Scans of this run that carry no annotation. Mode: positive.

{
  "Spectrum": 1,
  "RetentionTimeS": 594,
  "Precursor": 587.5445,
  "peakList": [[587.5489,100],[248.8660,9],[557.9922,9],[336.9753,9],[558.0264,8],[85.1008,8],[585.0725,7],[274.1918,6],[311.9447,6],[328.3421,6],[319.2692,6],[565.4100,5],[117.0841,5],[100.0751,5],[325.3260,5],[568.9098,5],[544.1930,5],[190.8994,5],[274.9356,5],[279.9634,5],[287.9444,5],[435.2982,5],[289.9540,4],[334.9310,4],[567.5604,4],[249.8605,4],[403.2509,4],[148.9854,4],[250.1715,4],[359.1885,4],[393.9696,4],[478.4254,4],[517.3741,4],[417.0714,4],[475.9897,4]]
}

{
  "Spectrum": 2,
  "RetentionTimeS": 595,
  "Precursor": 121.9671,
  "peakList": [[121.9649,100],[103.9596,11]]
}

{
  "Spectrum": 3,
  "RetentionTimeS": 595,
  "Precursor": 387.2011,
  "peakList": [[387.1992,100],[385.2567,34],[341.1908,9],[323.2373,6],[308.2319,5],[327.0025,4],[190.9094,4],[150.0676,3],[385.2072,3],[221.0699,3],[342.1845,3]]
}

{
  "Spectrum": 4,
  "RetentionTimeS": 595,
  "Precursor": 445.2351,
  "peakList": [[445.2412,100],[443.3303,44],[399.2352,18],[381.0086,8],[341.1899,8],[276.9462,7],[353.2277,7],[443.0981,7],[407.7094,6],[109.1008,6],[166.1296,6],[442.3444,6],[107.9645,5],[123.0803,5],[199.0726,5],[266.9805,5],[341.1563,5],[318.9934,5],[439.7531,5],[80.9509,4],[400.2423,4],[402.7541,3]]
}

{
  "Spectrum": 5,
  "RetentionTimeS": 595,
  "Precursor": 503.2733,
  "peakList": [[503.2779,100],[457.2756,27],[501.3456,16],[501.2292,6],[87.0434,6],[501.1589,6],[331.2125,6],[500.3396,6],[168.0739,5],[180.8696,5],[499.8846,5],[299.1415,5],[309.1617,5],[353.8163,5],[369.7881,5],[399.2387,5],[486.3007,4],[266.9986,4],[269.1439,4],[462.2463,4],[241.1235,4],[459.9955,3]]
}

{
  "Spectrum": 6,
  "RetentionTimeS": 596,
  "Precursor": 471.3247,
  "peakList": [[471.3281,100],[469.3081,7],[469.2184,6],[205.1827,5],[190.9057,4],[85.0993,4],[81.0689,4],[153.0919,4],[301.0879,4],[384.1564,4],[154.0558,3],[335.1786,3],[469.1405,3],[469.3420,3],[356.1244,3],[425.3274,3],[175.1523,3],[185.2103,3],[319.1738,2],[427.2898,2],[468.3563,2]]
}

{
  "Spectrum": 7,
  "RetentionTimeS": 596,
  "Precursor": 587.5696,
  "peakList": [[558.0139,100],[80.9494,58],[174.1050,49],[244.1659,47],[455.9968,44],[586.0430,42],[81.0274,39],[352.8893,39],[197.0399,38],[585.3842,38],[499.5483,36],[248.8606,35],[372.9739,35],[171.0688,34],[206.8940,34],[274.9264,34],[419.0008,34],[246.9193,32],[362.9969,32],[560.0380,32],[236.9561,31],[297.2822,31],[476.1989,31],[501.3091,31],[585.3120,31],[311.1862,30],[558.0643,29],[584.4335,29],[99.0832,27],[190.8974,27],[212.9150,26],[316.9424,26],[234.1778,25],[258.8940,25],[289.9434,23],[527.3566,23]]
}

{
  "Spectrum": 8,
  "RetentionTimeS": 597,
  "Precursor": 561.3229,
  "peakList": [[559.3784,100],[561.3207,86],[559.5211,45],[282.2800,29],[310.3098,16],[559.3234,13],[515.3173,11],[314.2376,7],[299.3068,7],[224.0494,6],[559.1368,6],[559.4590,6],[457.2758,6],[281.2961,5],[165.0882,5],[283.1557,5],[558.3667,5],[209.0737,5],[223.0912,5],[223.1269,4],[507.3492,4],[559.0086,4]]
}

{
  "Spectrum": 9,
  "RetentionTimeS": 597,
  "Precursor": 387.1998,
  "peakList": [[387.1964,100],[385.2553,22],[341.1957,13],[342.2169,5],[192.9047,3],[287.1668,3],[177.1052,3],[109.0796,3],[385.1853,3],[225.0453,3],[292.0237,3],[342.1099,3],[148.9375,2],[337.1932,2],[339.2196,2],[371.2377,2]]
}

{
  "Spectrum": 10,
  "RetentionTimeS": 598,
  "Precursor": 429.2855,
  "peakList": [[427.3047,100],[429.2839,49],[90.9745,10],[361.0617,8],[264.9855,6],[421.3570,6],[171.1536,5],[427.0098,5],[190.9032,5],[257.9677,5],[281.0808,5],[427.2493,4]]
}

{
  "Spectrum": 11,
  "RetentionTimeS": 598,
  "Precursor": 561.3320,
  "peakList": [[559.3826,100],[561.3243,99],[559.5139,59],[310.3074,27],[515.3214,24],[282.2812,11],[309.3233,9],[517.3178,8],[549.3315,7],[536.8834,7],[167.0644,7],[88.0497,6],[181.1222,6],[395.2413,6],[275.0038,6],[334.9738,6],[530.3322,6],[504.9632,6],[439.3141,5],[516.3220,5],[126.9682,5],[208.9556,5],[324.2905,5],[552.2731,5],[162.9093,4],[520.3797,4],[559.1251,4],[190.8991,4],[329.8493,4],[84.0420,4],[411.2826,4],[493.1306,4]]
}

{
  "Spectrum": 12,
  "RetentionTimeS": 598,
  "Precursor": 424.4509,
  "peakList": [[239.1494,100],[422.1277,94],[161.1321,90],[174.0952,90],[311.1359,90],[87.0463,81],[422.2245,77],[195.1223,74],[247.1127,74],[422.3428,68],[389.9664,64],[309.1292,61],[200.1969,58],[243.1222,58],[255.1015,58],[298.9738,58],[256.8188,52],[276.9013,52],[322.9163,52]]
}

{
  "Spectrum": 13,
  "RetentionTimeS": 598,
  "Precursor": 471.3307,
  "peakList": [[471.3289,100],[469.3097,17],[427.2798,8],[307.0960,7],[429.2836,6],[361.2553,6],[469.3587,5],[300.9867,5],[344.9944,5],[173.0803,4],[469.1807,4],[90.0603,4],[468.3517,4],[469.2228,4],[161.1297,4],[229.0800,4],[205.1893,3],[216.9185,3]]
}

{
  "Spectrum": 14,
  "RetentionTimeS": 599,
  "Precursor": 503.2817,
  "peakList": [[503.2825,100],[501.3275,14],[457.2718,7],[311.1833,5],[219.1110,4],[501.2035,4],[266.9797,4],[339.1623,3],[458.3098,3],[88.0455,3],[485.3152,3],[80.9481,3],[442.9754,3],[335.2569,3],[481.0201,3],[500.3349,3],[365.2682,3],[415.2244,3],[436.9617,3],[166.0954,2],[285.8105,2],[399.2299,2],[402.3685,2],[314.0042,2],[330.7875,2],[335.2186,2],[371.2869,2],[372.9605,2],[483.2814,2],[296.7954,2],[501.3980,2],[107.9674,2],[447.3065,2]]
}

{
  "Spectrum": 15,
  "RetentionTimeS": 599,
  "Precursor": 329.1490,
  "peakList": [[327.2116,100],[283.1466,96],[261.1138,86],[221.1774,82],[158.9633,75],[207.1276,75],[269.1649,73],[284.1580,71],[80.9483,63],[159.9628,47],[190.8959,45],[283.2785,45],[304.8693,43],[281.9014,39],[115.9620,37],[267.1084,37],[240.2619,35]]
}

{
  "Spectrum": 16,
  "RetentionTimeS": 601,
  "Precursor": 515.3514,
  "peakList": [[515.3542,100],[181.9462,6],[208.8847,6],[401.4382,6],[512.4874,5],[207.9214,4],[426.7903,4],[300.9278,4],[301.1194,4],[369.0050,4],[472.3013,4],[474.2635,4],[185.9352,4],[381.8010,4],[513.3411,4],[169.1946,3],[285.2381,3],[473.2571,3],[235.1770,3],[360.1399,3],[427.2686,3],[513.2963,3],[411.2657,3],[489.7826,3],[213.2210,3],[299.0732,3],[316.9728,3],[513.4817,3],[450.0966,2],[513.3851,2]]
}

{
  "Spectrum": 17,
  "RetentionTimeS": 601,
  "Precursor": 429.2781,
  "peakList": [[427.3030,100],[429.2816,47],[90.9768,9],[136.1206,6],[221.1178,6],[176.0596,6],[203.1523,6],[220.1280,6],[371.0562,6],[379.8386,6],[242.2681,5],[386.9856,5],[427.1135,5],[92.9761,5],[403.9905,5],[146.0735,4],[317.2374,4],[427.2443,4]]
}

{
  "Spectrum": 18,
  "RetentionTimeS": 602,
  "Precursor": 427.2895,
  "peakList": [[90.9768,100],[425.2070,91],[424.4498,54],[385.9897,40],[268.1446,33],[131.0673,32],[96.0879,31],[190.9038,31],[299.1444,31],[288.9887,30],[425.4643,30],[171.0212,29],[140.0780,28],[177.1078,27],[192.9019,24],[309.1692,24],[344.9966,23],[311.2209,22],[336.3272,22],[408.9238,22],[258.9033,19],[269.1070,18]]
}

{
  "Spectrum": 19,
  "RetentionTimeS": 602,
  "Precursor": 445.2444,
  "peakList": [[445.2396,100],[443.3352,48],[399.2478,19],[443.2990,18],[107.9639,10],[214.9893,7],[133.0873,7],[274.8843,7],[401.8690,6],[442.9375,6],[357.1872,6],[80.9459,6],[176.0809,5],[261.1249,5],[443.2471,5],[370.9554,5],[284.2985,5],[360.9445,5],[399.8184,5],[225.0384,4],[400.2667,4],[443.0035,4],[190.8988,4],[400.2231,3],[143.8140,3],[378.9915,3]]
}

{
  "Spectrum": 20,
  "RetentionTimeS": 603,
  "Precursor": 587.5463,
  "peakList": [[587.5472,100],[586.0411,20],[558.0175,18],[585.4431,13],[585.5110,10],[301.2640,10],[222.8562,9],[256.0063,9],[175.1310,9],[417.7663,9],[80.9438,8],[248.8637,8],[585.6082,8],[245.9383,8],[300.0100,8],[359.0682,8],[468.0532,8],[545.3604,8],[584.2829,8],[418.9702,7],[158.9644,7],[215.1658,7],[409.2280,7],[507.8723,7],[543.3432,7],[585.0563,7],[178.9767,6],[227.1755,6],[417.2063,6],[585.4006,6],[87.0428,6],[585.3301,6],[248.8206,6],[374.9437,6]]
}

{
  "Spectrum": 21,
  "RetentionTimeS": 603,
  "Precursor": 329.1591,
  "peakList": [[329.1554,100],[283.1491,28],[223.0851,8],[153.1750,8],[225.1087,8],[90.9750,6],[327.1458,6],[327.0732,6],[90.0618,5],[90.9665,5],[207.1233,5],[165.1130,4]]
}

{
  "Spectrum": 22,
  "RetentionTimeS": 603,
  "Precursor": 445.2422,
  "peakList": [[445.2434,100],[443.3303,48],[399.2476,9],[140.0691,8],[278.1833,7],[284.0741,7],[307.1917,6],[193.1591,6],[199.0555,6],[217.0834,6],[389.0401,6],[402.1227,6],[385.0228,5],[397.9965,4],[442.2855,4],[295.1890,4],[145.0979,3],[241.9754,3],[299.1623,3],[428.1918,3],[289.2770,3]]
}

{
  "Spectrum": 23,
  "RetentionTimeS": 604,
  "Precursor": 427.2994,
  "peakList": [[427.3037,100],[249.9832,4],[80.9496,4],[425.2230,4],[190.8943,4],[294.9697,3],[351.3390,3],[425.4546,3],[101.0592,3],[219.2068,2],[425.2950,2],[424.4409,2],[425.3762,2],[383.1483,2]]
}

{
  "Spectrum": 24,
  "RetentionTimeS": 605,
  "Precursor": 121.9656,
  "peakList": [[121.9655,100],[80.0050,8],[78.9316,7],[81.0411,7],[100.9482,5]]
}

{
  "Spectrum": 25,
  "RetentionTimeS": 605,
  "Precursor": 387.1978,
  "peakList": [[387.1974,100],[341.1971,24],[385.2539,21],[385.2952,12],[384.2956,8],[342.2064,8],[168.0730,6],[192.9955,6],[208.7732,5],[206.0887,5],[196.0184,4],[292.9458,4],[318.1202,4],[80.9484,4],[338.3441,3],[385.2003,3],[304.9794,3]]
}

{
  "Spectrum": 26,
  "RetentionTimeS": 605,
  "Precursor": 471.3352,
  "peakList": [[471.3307,100],[140.0687,9],[179.1830,9],[121.0630,8],[468.4198,8],[426.2917,7],[106.0528,7],[80.9468,6],[350.1562,6],[289.9680,6],[236.0619,6],[229.1013,5],[230.2503,5],[285.8166,5],[325.1432,5],[97.9331,5],[468.9788,5],[224.0875,4],[467.9468,4],[319.2119,4],[427.2625,4],[445.2505,4],[469.3509,4]]
}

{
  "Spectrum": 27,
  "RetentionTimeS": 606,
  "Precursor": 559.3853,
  "peakList": [[559.3787,100],[107.0047,9],[556.3798,9],[517.2625,8],[393.2130,8],[557.4306,8],[233.1581,6],[487.3045,6],[457.2741,6],[557.5043,5],[271.2437,5],[556.3311,5],[475.2983,5],[471.0179,5],[87.0422,4],[553.3698,4],[203.1269,4],[328.8433,4],[483.3401,4],[85.0999,4],[345.2044,4],[444.9760,4],[515.3140,4],[515.3718,4],[313.1977,4],[371.2297,4],[390.9883,4],[228.0395,3],[367.7857,3],[391.7401,3],[411.2661,3],[422.9584,3],[490.9768,3],[539.3643,3],[539.7767,3],[346.8675,3]]
}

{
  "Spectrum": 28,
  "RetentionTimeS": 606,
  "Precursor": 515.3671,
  "peakList": [[513.3663,100],[318.7929,93],[364.8126,78],[221.9226,74],[256.2605,70],[495.8438,67],[268.9823,61],[346.9441,61],[327.1938,54],[254.0542,52],[350.1976,52],[290.8351,50],[449.2507,48],[489.7896,48],[123.1134,46],[493.0291,46],[512.3641,43],[513.0188,43],[513.4729,43],[156.9803,41],[490.9700,41],[398.2494,39],[349.1521,37],[445.8171,37],[472.6955,37],[472.3348,35],[512.5292,35]]
}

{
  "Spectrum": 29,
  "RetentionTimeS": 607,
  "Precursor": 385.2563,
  "peakList": [[385.2569,100],[383.2790,51],[218.9201,15],[283.1529,15],[341.1883,15],[338.3307,11],[339.3579,11],[87.0446,9],[326.7981,8],[367.2766,7],[231.1217,7],[304.9763,7],[306.2328,6],[351.1726,6],[148.9606,5],[216.9195,5],[216.9642,5]]
}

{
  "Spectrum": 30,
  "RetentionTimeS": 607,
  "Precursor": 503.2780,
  "peakList": [[503.2799,100],[457.2825,15],[501.3734,13],[399.2419,5],[501.2912,5],[455.1446,4],[168.0733,4],[457.1923,4],[202.9002,4],[400.2354,4],[209.0813,3],[474.4497,3],[141.1022,3],[202.8637,3],[216.9683,3],[248.1657,3],[177.1077,3],[464.9556,3],[335.2189,3],[80.9478,3],[383.1710,3],[382.2470,3],[266.1447,3],[458.2841,3],[334.9901,2],[447.0097,2],[445.2431,2],[459.2799,2],[253.8794,2],[336.2242,2]]
}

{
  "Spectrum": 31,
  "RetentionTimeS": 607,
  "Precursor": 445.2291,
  "peakList": [[443.3384,100],[443.2954,72],[399.2407,46],[400.2412,23],[218.9281,20],[145.1028,15],[442.9968,14],[275.8379,14],[443.2048,14],[277.0417,13],[275.8792,13],[251.1248,12],[279.0810,12],[95.0893,12],[285.1311,12],[443.2531,12],[309.2011,11],[217.0880,11],[220.9002,10],[227.0646,9],[304.9744,9],[357.1765,9],[402.7963,9]]
}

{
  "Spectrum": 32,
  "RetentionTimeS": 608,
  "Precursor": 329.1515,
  "peakList": [[327.2085,100],[158.9647,98],[90.9786,85],[184.8904,66],[235.8990,66],[185.1491,61],[281.9015,61],[170.9659,56],[230.8981,56],[290.8284,56],[312.3420,54],[310.2403,49],[262.8891,46]]
}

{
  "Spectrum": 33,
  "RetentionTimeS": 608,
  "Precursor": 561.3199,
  "peakList": [[561.3233,100],[559.3814,93],[559.5215,51],[282.2815,25],[515.3085,19],[310.3113,13],[148.9811,7],[473.2773,7],[204.1760,6],[557.0272,6],[558.5043,6],[357.2516,5],[505.2880,5],[84.0433,5],[187.1555,5],[457.2732,5],[233.1757,5],[377.1572,5],[515.2435,5],[520.0004,4],[521.0607,4],[282.2143,4],[405.2234,4],[417.2296,4],[519.2705,4],[468.8845,4],[559.1185,4],[199.0967,4],[222.9716,4],[456.9037,4],[559.2524,4]]
}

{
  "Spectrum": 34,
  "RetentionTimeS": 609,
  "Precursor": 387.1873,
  "peakList": [[385.2551,100],[341.1941,91],[385.2798,60],[276.9472,19],[327.0195,18],[171.0182,17],[304.9844,17],[201.0722,16],[80.9509,16],[284.1479,15],[341.1550,14],[384.2929,13],[212.0879,13],[217.0774,13],[168.0386,12],[318.9497,12],[317.0707,11],[221.8664,9]]
}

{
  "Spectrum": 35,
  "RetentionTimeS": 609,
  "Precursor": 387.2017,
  "peakList": [[387.1996,100],[385.2552,49],[385.2856,33],[342.1947,10],[341.1908,9],[385.2115,6],[109.0624,6],[216.9239,5],[333.1906,5],[223.0612,4],[284.1464,4],[342.0941,4],[82.9441,3],[185.1241,3],[322.9644,3],[339.3421,3],[81.0689,3]]
}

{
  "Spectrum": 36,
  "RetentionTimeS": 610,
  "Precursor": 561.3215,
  "peakList": [[561.3267,100],[559.3801,99],[559.5216,60],[515.3169,15],[282.2889,7],[445.2441,7],[429.2603,7],[172.1511,6],[558.3889,6],[243.2414,6],[559.2891,6],[523.3940,5],[559.1476,5],[335.8180,5],[523.8837,5],[183.0633,5],[351.2648,4],[411.2876,4],[558.5617,4]]
}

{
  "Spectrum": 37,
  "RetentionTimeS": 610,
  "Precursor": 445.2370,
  "peakList": [[445.2385,100],[443.3316,36],[399.2359,31],[107.9648,14],[376.3112,6],[273.0100,5],[400.2582,5],[90.9750,5],[353.2414,5],[341.1911,5],[149.0182,4],[191.1048,4],[217.0755,4],[140.0686,3],[280.9668,3],[400.1227,3],[215.1284,3],[400.3541,3],[443.1985,3]]
}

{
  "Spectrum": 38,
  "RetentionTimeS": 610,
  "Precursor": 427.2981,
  "peakList": [[427.3018,100],[370.1591,6],[384.2498,6],[354.3382,6],[131.0680,5],[390.4275,5],[425.2919,5],[163.1100,5],[122.1013,4],[109.1010,4],[293.0312,4],[425.2249,4],[90.9761,4],[257.0381,4],[381.3038,3],[378.9373,3]]
}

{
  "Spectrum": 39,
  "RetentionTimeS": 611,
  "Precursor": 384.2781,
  "peakList": [[338.3383,100],[382.2740,57],[341.1885,52],[80.9465,45],[309.2111,45],[349.2406,41],[218.9187,35],[261.1704,35],[180.0702,33],[337.2122,31],[327.0731,29],[223.0757,28]]
}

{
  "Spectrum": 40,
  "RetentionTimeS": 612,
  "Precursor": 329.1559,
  "peakList": [[329.1562,100],[327.2082,14],[283.1499,13],[90.9819,9],[161.0246,7],[269.1817,6],[137.0817,6],[234.8788,6],[258.8611,5],[174.9966,5],[235.8975,5],[213.0108,5],[218.0477,5],[255.1274,5],[208.0754,4],[190.8997,4],[283.1064,4],[158.9647,4],[263.8847,4],[282.2781,4],[307.8813,4],[326.8242,4]]
}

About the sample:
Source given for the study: Homo sapiens
MS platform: maXis
Study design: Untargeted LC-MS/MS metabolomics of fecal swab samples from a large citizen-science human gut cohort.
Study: AmericanGut3K dataset
Repository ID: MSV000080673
